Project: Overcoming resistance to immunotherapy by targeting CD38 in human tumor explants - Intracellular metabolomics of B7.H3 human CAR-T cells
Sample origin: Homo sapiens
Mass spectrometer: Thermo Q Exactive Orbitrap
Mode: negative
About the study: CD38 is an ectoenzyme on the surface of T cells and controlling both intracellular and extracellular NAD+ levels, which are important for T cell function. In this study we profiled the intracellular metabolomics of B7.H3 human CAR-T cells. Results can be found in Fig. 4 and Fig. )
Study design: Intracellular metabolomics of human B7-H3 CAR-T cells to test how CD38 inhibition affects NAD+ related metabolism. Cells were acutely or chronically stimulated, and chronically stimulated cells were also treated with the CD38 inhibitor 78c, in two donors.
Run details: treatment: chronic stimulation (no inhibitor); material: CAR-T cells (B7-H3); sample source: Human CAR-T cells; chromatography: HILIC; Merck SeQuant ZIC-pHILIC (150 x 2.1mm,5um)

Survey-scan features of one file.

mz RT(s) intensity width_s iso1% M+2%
950.689 1068 1.9e6 20 - -
612.797 1069 3.8e7 17 8 3
202.952 1069 7.9e6 21 - -
163.963 1069 2.7e6 26 - -
654.788 1069 2.4e6 15 - -
767.415 1069 1.5e6 20 - -
895.369 1069 1.5e6 21 - -
228.943 1069 1.4e6 26 - -
824.726 1070 2.1e7 20 11 4
685.776 1070 1.1e7 20 12 -
80.012 1070 7.6e6 24 3 -
401.870 1070 7.4e6 20 - -
229.934 1070 4.6e6 20 - -
368.383 1070 4.5e6 18 8 -
844.724 1070 4.1e6 21 18 -
484.849 1070 3.0e6 22 - -
230.935 1070 2.8e6 25 - -
164.964 1070 2.6e6 22 - -
802.738 1070 2.5e6 21 - -
758.756 1070 2.1e6 20 - -
860.049 1070 1.9e6 21 - -
296.907 1070 1.5e6 22 - -
546.823 1072 2.1e7 18 - -
718.762 1072 1.8e7 21 11 -
632.793 1072 1.2e7 18 - -
738.758 1072 8.8e6 20 - -
652.789 1072 3.9e6 20 - -
145.983 1072 3.2e6 26 - -
613.299 1072 2.3e6 18 - -
666.280 1072 2.0e6 21 74 -
686.278 1072 1.8e6 18 73 -
772.247 1072 1.4e6 15 89 -
162.960 1073 2.3e8 21 - -
228.931 1073 2.1e8 21 - -
400.867 1073 1.6e8 20 - -
334.895 1073 1.4e8 20 4 2
294.903 1073 9.1e7 20 4 -
268.923 1073 7.3e7 21 3 -
440.859 1073 6.1e7 18 6 -
188.939 1073 5.8e7 21 - -
122.967 1073 5.8e7 22 - -
347.885 1073 5.4e7 20 5 -
367.881 1073 5.0e7 20 5 -
100.985 1073 4.8e7 23 - -
506.831 1073 3.4e7 18 6 -
166.957 1073 2.5e7 22 3 2
140.978 1073 1.9e7 10 - -
559.814 1073 1.4e7 16 6 -
930.690 1073 1.1e7 21 15 -
144.975 1073 8.2e6 10 - -
579.810 1073 6.7e6 16 12 -
314.899 1073 6.3e6 20 - -
453.849 1073 5.0e6 16 8 -
272.921 1073 4.8e6 23 - -
908.707 1073 3.6e6 20 - -
877.709 1073 3.5e6 20 21 -
897.705 1073 3.5e6 21 15 -
402.871 1073 2.8e6 21 - -
838.059 1073 1.8e6 23 - -
739.259 1073 1.7e6 18 - -
873.380 1073 1.6e6 21 - -
134.973 1073 1.6e6 17 - -
580.311 1073 1.5e6 9 53 -
771.745 1075 6.9e6 20 19 -
789.405 1075 2.0e6 21 - -
683.441 1075 2.0e6 14 - -
719.263 1075 1.9e6 16 102 -
754.084 1075 1.8e6 18 - -
696.773 1075 1.7e6 16 - -
295.404 1075 1.7e6 18 - -
184.967 1076 2.0e7 22 3 2
206.949 1076 1.9e7 21 - -
665.778 1076 1.3e7 20 - -
96.988 1076 6.2e6 28 - -
791.741 1076 5.6e6 21 14 -
480.852 1076 3.1e6 21 - -
526.827 1076 2.5e6 20 - -
864.719 1076 2.0e6 20 - -
547.826 1076 1.7e6 16 - -
732.092 1076 1.7e6 20 - -
162.952 1076 1.6e6 22 - -
633.795 1076 1.6e6 20 - -
277.924 1076 1.5e6 20 - -
983.673 1076 1.4e6 20 - -
560.316 1076 1.4e6 17 60 -
312.913 1077 2.2e7 20 - -
348.387 1077 5.1e6 20 - -
442.864 1077 1.7e6 22 - -
270.928 1077 1.5e6 21 - -
94.980 1085 1.1e7 6 - -
408.854 1089 1.5e6 13 19 -
456.834 1091 2.0e6 13 6 -
355.872 1091 1.4e6 12 15 -
310.877 1092 6.0e6 15 4 7
350.869 1092 5.0e6 12 3 7
416.841 1092 4.2e6 13 5 5
94.980 1093 1.1e7 7 - -
244.905 1093 9.1e6 14 2 7
178.934 1094 6.0e6 14 1 7
204.913 1095 8.8e6 13 2 7
182.931 1095 2.4e6 12 3 8
138.941 1096 2.9e6 12 - -
432.815 1096 1.8e6 12 9 14
260.879 1098 2.9e6 17 2 16
326.851 1098 2.4e6 18 4 15
366.844 1098 1.8e6 17 4 15
116.959 1099 7.7e6 20 1 -
220.887 1099 3.9e6 17 3 14
139.975 1099 2.9e6 9 - -
95.985 1099 2.0e6 20 - -
400.867 1100 5.8e6 5 - -
440.860 1100 2.4e6 5 - -
160.949 1105 3.0e6 19 2 7
94.980 1111 1.1e7 10 - -
188.939 1111 1.5e6 5 - -
94.980 1118 1.2e7 19 - -
122.967 1118 4.3e6 5 - -
184.967 1118 3.2e6 5 - -
188.939 1118 2.9e6 5 - -
140.978 1118 2.5e6 5 - -
166.957 1118 2.0e6 5 - -
400.867 1118 1.9e6 5 - -
206.949 1118 1.6e6 5 - -
294.903 1118 1.5e6 5 - -
162.960 1125 4.6e6 10 1 1
228.931 1125 3.3e6 21 - -
400.868 1125 2.2e6 5 6 -
334.896 1125 2.2e6 6 3 -
268.924 1125 1.4e6 10 - -
94.980 1157 1.0e7 6 - -
94.980 1179 1.1e7 10 - -
94.980 1191 1.2e7 10 - -
